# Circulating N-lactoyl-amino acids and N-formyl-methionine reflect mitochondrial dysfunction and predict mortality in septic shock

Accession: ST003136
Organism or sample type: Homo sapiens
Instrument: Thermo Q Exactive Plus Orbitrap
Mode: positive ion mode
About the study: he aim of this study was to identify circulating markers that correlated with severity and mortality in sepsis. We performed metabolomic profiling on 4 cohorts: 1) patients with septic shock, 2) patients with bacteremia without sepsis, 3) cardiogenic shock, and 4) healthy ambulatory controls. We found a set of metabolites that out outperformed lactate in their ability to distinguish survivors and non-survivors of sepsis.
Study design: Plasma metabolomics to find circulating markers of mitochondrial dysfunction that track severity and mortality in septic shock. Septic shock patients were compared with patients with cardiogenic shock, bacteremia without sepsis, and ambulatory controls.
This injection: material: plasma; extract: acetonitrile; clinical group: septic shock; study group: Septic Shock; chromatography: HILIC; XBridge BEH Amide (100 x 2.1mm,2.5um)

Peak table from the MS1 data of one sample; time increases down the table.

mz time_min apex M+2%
482.324 2.40 1.3e6 -
135.080 2.40 1.3e6 -
354.163 2.40 9.3e5 -
429.223 2.40 8.3e5 -
151.061 2.40 7.6e5 -
317.138 2.40 6.8e5 -
338.232 2.40 6.3e5 -
242.048 2.40 4.3e5 -
486.237 2.40 4.3e5 -
182.027 2.40 3.2e5 -
253.143 2.40 2.5e5 -
121.065 2.40 1.4e5 -
137.060 2.40 1.1e5 -
888.484 2.40 1.0e5 -
107.049 2.41 1.3e6 -
371.139 2.41 7.4e5 -
482.360 2.41 6.5e5 -
160.097 2.41 6.1e5 -
194.081 2.41 3.5e5 -
171.088 2.41 3.4e5 -
168.113 2.41 2.9e5 -
251.048 2.41 2.7e5 -
356.127 2.41 2.7e5 -
369.122 2.41 2.4e5 -
388.223 2.41 2.0e5 -
141.018 2.41 1.6e5 -
162.055 2.41 1.4e5 -
168.077 2.41 1.3e5 -
299.128 2.41 1.2e5 -
287.106 2.41 1.1e5 -
504.306 2.41 1.0e5 -
318.254 2.41 9.9e4 -
372.174 2.43 1.6e6 -
480.309 2.43 1.1e6 -
333.051 2.43 9.9e5 -
270.043 2.43 7.9e5 -
454.293 2.43 6.9e5 -
251.077 2.43 6.2e5 -
358.143 2.43 5.3e5 -
137.046 2.43 5.0e5 -
360.101 2.43 4.5e5 -
414.212 2.43 3.6e5 -
491.152 2.43 2.7e5 -
95.024 2.43 2.3e5 -
285.181 2.43 2.3e5 -
349.026 2.43 2.3e5 -
453.175 2.43 2.2e5 -
115.087 2.43 1.9e5 -
153.091 2.43 1.6e5 -
148.097 2.43 1.6e5 -
457.103 2.43 1.4e5 -
147.077 2.43 1.3e5 -
147.080 2.43 1.2e5 -
212.077 2.43 1.2e5 -
540.366 2.43 1.1e5 -
335.067 2.45 1.6e6 4
468.308 2.45 1.3e6 -
478.293 2.45 1.2e6 -
199.083 2.45 9.3e5 -
111.044 2.45 9.0e5 -
149.023 2.45 6.4e5 -
386.290 2.45 6.1e5 -
219.138 2.45 5.7e5 -
175.112 2.45 5.7e5 27
488.213 2.45 5.6e5 -
157.097 2.45 5.6e5 -
763.315 2.45 3.7e5 -
133.065 2.45 2.5e5 -
129.066 2.45 2.4e5 -
351.041 2.45 2.3e5 -
471.186 2.45 2.2e5 -
112.051 2.45 2.1e5 -
430.227 2.45 2.0e5 -
262.111 2.45 1.9e5 -
109.032 2.45 1.7e5 -
346.074 2.45 1.7e5 -
451.193 2.45 1.5e5 -
167.034 2.45 1.5e5 -
312.126 2.45 1.5e5 -
315.101 2.45 1.4e5 -
412.306 2.45 1.4e5 -
435.122 2.45 1.4e5 -
500.275 2.45 1.3e5 -
376.085 2.45 1.2e5 -
164.038 2.45 1.2e5 -
499.228 2.45 1.1e5 -
157.975 2.45 1.1e5 -
524.274 2.45 1.0e5 -
277.143 2.45 9.8e4 -
264.030 2.45 9.8e4 -
310.111 2.45 9.6e4 -
273.181 2.45 9.6e4 -
516.244 2.45 9.4e4 -
427.207 2.45 9.3e4 -
145.097 2.47 1.5e6 -
128.071 2.47 2.8e5 -
260.059 2.47 2.0e5 -
105.070 2.47 1.4e5 -
131.049 2.47 1.4e5 -
259.111 2.47 1.1e5 -
